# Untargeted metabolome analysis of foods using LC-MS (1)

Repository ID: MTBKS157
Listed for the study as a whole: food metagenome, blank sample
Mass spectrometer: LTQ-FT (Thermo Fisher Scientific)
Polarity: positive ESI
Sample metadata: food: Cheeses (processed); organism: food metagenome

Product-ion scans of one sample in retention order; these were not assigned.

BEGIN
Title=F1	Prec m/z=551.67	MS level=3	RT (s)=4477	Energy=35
239.2986 | 999
531.7126 | 197
180.6218 | 164
211.1861 | 138
165.0468 | 124
END

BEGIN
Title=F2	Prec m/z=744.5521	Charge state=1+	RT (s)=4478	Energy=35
603.5596 | 999
END

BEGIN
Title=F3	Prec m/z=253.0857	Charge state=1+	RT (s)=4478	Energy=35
151.0422 | 999
235.2233 | 437
237.9451 | 432
225.0752 | 245
151.9177 | 178
129.0995 | 163
169.0077 | 129
197.0557 | 117
165.1327 | 100
120.9115 | 91
193.1006 | 84
217.1039 | 77
211.2635 | 67
122.9988 | 60
END

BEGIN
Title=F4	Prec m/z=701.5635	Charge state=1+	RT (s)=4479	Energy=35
364.2772 | 999
365.4471 | 536
683.4273 | 248
337.2750 | 205
338.3665 | 138
682.5909 | 78
267.2336 | 71
679.1957 | 31
438.3571 | 30
611.5120 | 27
684.0977 | 22
632.0956 | 22
610.4319 | 21
460.3912 | 21
END

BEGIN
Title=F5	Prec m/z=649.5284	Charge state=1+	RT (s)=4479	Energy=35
183.9731 | 999
604.8337 | 891
618.0786 | 559
588.5955 | 420
407.4849 | 376
373.3153 | 303
631.4825 | 231
611.2206 | 207
580.7911 | 196
603.3908 | 189
231.1652 | 150
591.2655 | 122
626.6542 | 107
END

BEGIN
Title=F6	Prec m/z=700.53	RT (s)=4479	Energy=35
364.2944 | 999
337.2650 | 223
266.3109 | 117
682.7994 | 63
682.1882 | 21
658.1840 | 17
311.3141 | 15
559.3611 | 13
683.4792 | 13
575.2577 | 12
END

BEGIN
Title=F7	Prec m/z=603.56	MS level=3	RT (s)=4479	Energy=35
265.2735 | 999
247.4774 | 433
339.3657 | 314
529.6923 | 178
321.4222 | 151
303.6059 | 110
407.2668 | 110
177.2434 | 75
236.9582 | 73
317.5522 | 62
261.4670 | 39
547.7404 | 36
END

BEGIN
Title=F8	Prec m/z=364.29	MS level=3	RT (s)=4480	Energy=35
266.4119 | 999
END

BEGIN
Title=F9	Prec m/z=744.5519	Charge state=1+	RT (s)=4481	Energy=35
603.6331 | 999
727.2909 | 25
726.4516 | 12
END

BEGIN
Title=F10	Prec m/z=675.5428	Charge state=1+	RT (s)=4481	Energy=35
657.6573 | 999
519.6864 | 238
480.9556 | 219
290.1758 | 188
515.9106 | 145
407.7416 | 123
324.7952 | 114
598.7935 | 112
492.5128 | 100
640.3389 | 98
485.6805 | 93
418.1895 | 79
557.4042 | 46
385.1248 | 43
END

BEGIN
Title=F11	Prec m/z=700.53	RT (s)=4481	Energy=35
364.3293 | 999
337.3061 | 146
682.5411 | 93
670.0953 | 23
362.2797 | 22
683.5331 | 21
603.0535 | 20
460.2894 | 18
612.9865 | 17
388.2233 | 15
390.4193 | 12
559.7038 | 11
645.2708 | 11
END

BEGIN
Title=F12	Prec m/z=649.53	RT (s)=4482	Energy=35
184.0267 | 999
631.4925 | 223
351.3389 | 101
613.8148 | 74
537.4863 | 65
443.2461 | 49
394.9673 | 42
460.8519 | 42
484.4404 | 40
343.3191 | 38
399.4023 | 38
446.5038 | 36
491.0990 | 36
583.4919 | 34
END

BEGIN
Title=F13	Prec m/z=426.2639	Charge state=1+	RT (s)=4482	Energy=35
408.1915 | 999
285.2832 | 436
365.2559 | 42
403.0855 | 38
408.8912 | 29
387.2944 | 17
385.2083 | 15
366.1461 | 13
END

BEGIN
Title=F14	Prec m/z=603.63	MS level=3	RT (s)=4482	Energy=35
247.4287 | 999
265.4812 | 799
339.0688 | 358
END

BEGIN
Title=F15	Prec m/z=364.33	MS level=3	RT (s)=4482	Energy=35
266.3224 | 999
346.2960 | 13
END

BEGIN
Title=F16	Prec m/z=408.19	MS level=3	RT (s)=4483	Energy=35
365.1126 | 999
254.2550 | 201
390.4157 | 124
172.5717 | 85
310.2171 | 81
324.3470 | 66
246.1442 | 63
352.4824 | 38
212.9289 | 29
265.2646 | 25
346.5104 | 21
END

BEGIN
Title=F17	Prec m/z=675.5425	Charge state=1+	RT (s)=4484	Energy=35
657.5608 | 999
550.3312 | 272
463.2172 | 234
616.2608 | 232
322.8903 | 216
447.7009 | 210
585.4987 | 201
378.0793 | 184
489.3952 | 157
637.2197 | 155
421.0077 | 154
589.9476 | 150
618.0190 | 113
603.1937 | 96
END

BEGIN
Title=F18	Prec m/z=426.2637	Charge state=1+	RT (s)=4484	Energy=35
408.1944 | 999
285.3398 | 427
365.2525 | 40
390.2187 | 11
END

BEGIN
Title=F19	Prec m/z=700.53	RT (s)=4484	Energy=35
364.3702 | 999
682.6423 | 165
337.4095 | 130
266.3069 | 54
673.0842 | 24
559.5519 | 16
650.3754 | 15
575.6155 | 13
609.9922 | 13
655.5172 | 12
454.4917 | 12
654.5996 | 12
639.6373 | 12
388.3835 | 12
END

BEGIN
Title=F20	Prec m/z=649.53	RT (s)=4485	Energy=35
184.0859 | 999
631.0963 | 634
441.4445 | 257
342.9139 | 137
END

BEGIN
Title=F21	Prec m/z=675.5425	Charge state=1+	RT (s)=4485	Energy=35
658.2005 | 999
593.7934 | 579
517.6078 | 391
420.2656 | 322
597.8493 | 242
320.2161 | 164
430.8745 | 157
424.3304 | 118
633.7565 | 111
387.3087 | 102
658.8727 | 78
414.3356 | 62
END

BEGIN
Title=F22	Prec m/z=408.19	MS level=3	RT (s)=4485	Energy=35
365.2372 | 999
390.3098 | 117
381.1063 | 59
278.1200 | 31
310.6115 | 30
END

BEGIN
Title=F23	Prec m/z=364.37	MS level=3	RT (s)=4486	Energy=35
266.4070 | 999
264.4434 | 15
END

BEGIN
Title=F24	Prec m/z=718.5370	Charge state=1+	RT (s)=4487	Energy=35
577.5485 | 999
578.5482 | 735
END

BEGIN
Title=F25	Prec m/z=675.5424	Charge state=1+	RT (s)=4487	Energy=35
657.5911 | 999
293.7557 | 131
546.0504 | 118
399.1918 | 113
667.4947 | 100
639.3790 | 87
632.0825 | 82
522.2429 | 82
325.3959 | 80
513.5032 | 77
625.9534 | 73
333.2407 | 65
499.3618 | 58
518.4402 | 58
END

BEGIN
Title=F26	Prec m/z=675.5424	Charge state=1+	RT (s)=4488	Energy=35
658.6606 | 999
657.4562 | 888
491.8254 | 380
648.6462 | 295
614.3583 | 205
540.2924 | 200
536.5148 | 197
542.3560 | 173
477.9619 | 164
589.1970 | 160
638.1273 | 150
532.0443 | 148
244.1027 | 139
535.2921 | 135
END

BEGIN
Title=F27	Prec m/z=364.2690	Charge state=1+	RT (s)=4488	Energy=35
346.3266 | 999
237.0998 | 750
192.9319 | 470
219.0887 | 271
355.1394 | 267
328.3524 | 262
146.9992 | 244
123.0394 | 232
266.2550 | 214
315.1062 | 209
329.0082 | 206
347.2180 | 185
191.9486 | 160
109.1428 | 159
END

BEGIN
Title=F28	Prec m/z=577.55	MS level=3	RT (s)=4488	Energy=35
265.2599 | 999
247.2427 | 355
239.2185 | 309
503.5701 | 239
179.4148 | 177
237.4264 | 167
295.5283 | 132
321.5269 | 130
317.1387 | 121
339.4369 | 57
485.2983 | 50
419.4705 | 38
192.9561 | 32
END

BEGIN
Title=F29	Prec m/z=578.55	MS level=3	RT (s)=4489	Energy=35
265.3373 | 999
504.5803 | 362
247.8725 | 259
205.1424 | 218
177.3001 | 193
247.2169 | 192
277.6498 | 173
265.9439 | 111
311.3847 | 90
497.9291 | 72
467.3379 | 59
END

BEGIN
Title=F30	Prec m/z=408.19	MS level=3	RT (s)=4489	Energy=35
365.2826 | 999
390.1341 | 252
318.4008 | 193
121.6371 | 160
285.3969 | 78
294.0565 | 52
258.1293 | 32
180.0976 | 30
237.6617 | 30
END
